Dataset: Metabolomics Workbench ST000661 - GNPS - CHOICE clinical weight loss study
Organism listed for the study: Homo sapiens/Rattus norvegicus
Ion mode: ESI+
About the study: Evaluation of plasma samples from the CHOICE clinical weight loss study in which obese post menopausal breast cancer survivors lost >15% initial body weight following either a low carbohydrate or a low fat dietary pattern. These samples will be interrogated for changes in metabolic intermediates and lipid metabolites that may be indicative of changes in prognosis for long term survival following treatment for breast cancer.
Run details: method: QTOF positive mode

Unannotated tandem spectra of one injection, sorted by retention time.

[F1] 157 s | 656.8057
337.026:7 393.089:7 470.118:5 525.180:15 526.185:19 527.185:10 581.239:41 582.244:40 583.245:30 637.301:100 638.308:15 639.310:82 654.330:9 656.810:16

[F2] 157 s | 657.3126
528.191:5 581.239:9 582.246:8 583.250:12 584.251:31 637.302:20 638.304:19 639.307:8 640.313:100

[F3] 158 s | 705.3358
69.049:22 69.056:11 184.071:8 645.302:6 645.323:12 664.267:19 705.340:100

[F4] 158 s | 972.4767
581.241:14 637.303:100 654.329:28 972.480:22

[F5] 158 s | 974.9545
581.240:18 637.303:100 639.310:4 654.333:18 659.286:70 974.954:81

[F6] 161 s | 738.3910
102.093:6 102.128:3 525.177:3 581.241:17 637.301:45 678.430:3 720.297:3 721.384:5 738.392:100

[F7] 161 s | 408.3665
89.062:8 133.088:8 177.114:9 195.037:7 195.122:9 348.232:13 391.340:100 408.364:20

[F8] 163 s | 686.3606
557.194:6 613.272:16 669.330:100 686.359:11

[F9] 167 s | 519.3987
239.164:25 303.225:2 501.399:11 519.405:100

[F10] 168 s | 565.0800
195.036:28 310.996:5 329.005:15 371.054:100

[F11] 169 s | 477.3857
59.063:37 89.062:11 93.071:11 116.963:13 195.038:65 373.016:15 394.188:31 417.226:16 417.341:32 431.386:8 441.359:16 441.388:41 459.357:8 459.382:92 460.284:100 460.319:8

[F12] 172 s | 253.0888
59.063:42 114.950:4 116.968:67 134.980:9 195.035:100 253.089:14

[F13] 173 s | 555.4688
59.065:38 59.073:7 223.059:6 266.996:22 356.065:29 356.086:18 371.104:15 372.096:16 372.108:4 538.436:5 555.467:100

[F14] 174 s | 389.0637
116.969:32 134.979:5 195.036:100 371.055:15 389.066:6

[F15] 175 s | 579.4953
59.071:4 95.085:2 561.478:27 579.491:100

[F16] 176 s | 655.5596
59.063:8 59.075:3 582.250:12 638.310:16 655.559:100

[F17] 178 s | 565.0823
195.036:26 310.999:6 329.005:14 371.054:100 565.081:13

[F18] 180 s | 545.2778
183.041:9 195.037:6 229.000:31 379.111:19 435.167:100 435.196:8 545.278:49

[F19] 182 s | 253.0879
59.064:44 116.968:83 134.980:7 195.036:100 253.089:12

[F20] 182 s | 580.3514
116.966:15 195.035:100

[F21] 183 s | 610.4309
141.019:1 151.075:24 167.097:6 355.067:2 416.209:15 416.233:18 417.376:33 482.380:3 557.388:23 610.429:100

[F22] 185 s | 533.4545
309.208:5 497.447:17 515.463:29 515.473:12 533.448:100

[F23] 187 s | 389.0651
116.968:33 134.979:5 195.036:100 371.053:17 389.065:5

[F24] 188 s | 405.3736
323.225:100 341.235:9 364.251:6 405.371:16

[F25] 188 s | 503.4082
309.209:59 323.224:19 327.223:5 383.248:14 443.267:100 503.409:19

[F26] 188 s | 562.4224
104.108:7 184.074:5 217.017:90 218.021:30 368.288:9 502.280:6 544.480:6 562.421:100

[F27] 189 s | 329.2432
58.082:36 67.057:38 81.071:14 255.261:100

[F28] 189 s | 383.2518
309.209:4 323.225:100 341.237:6 383.257:45

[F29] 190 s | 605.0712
217.018:100 219.170:5 411.047:98 413.014:4 587.042:26

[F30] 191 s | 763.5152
309.210:15 365.241:1 383.246:10 401.254:11 419.223:10 475.293:3 569.287:1 635.492:13 653.501:16 690.452:1 727.537:27 763.513:100
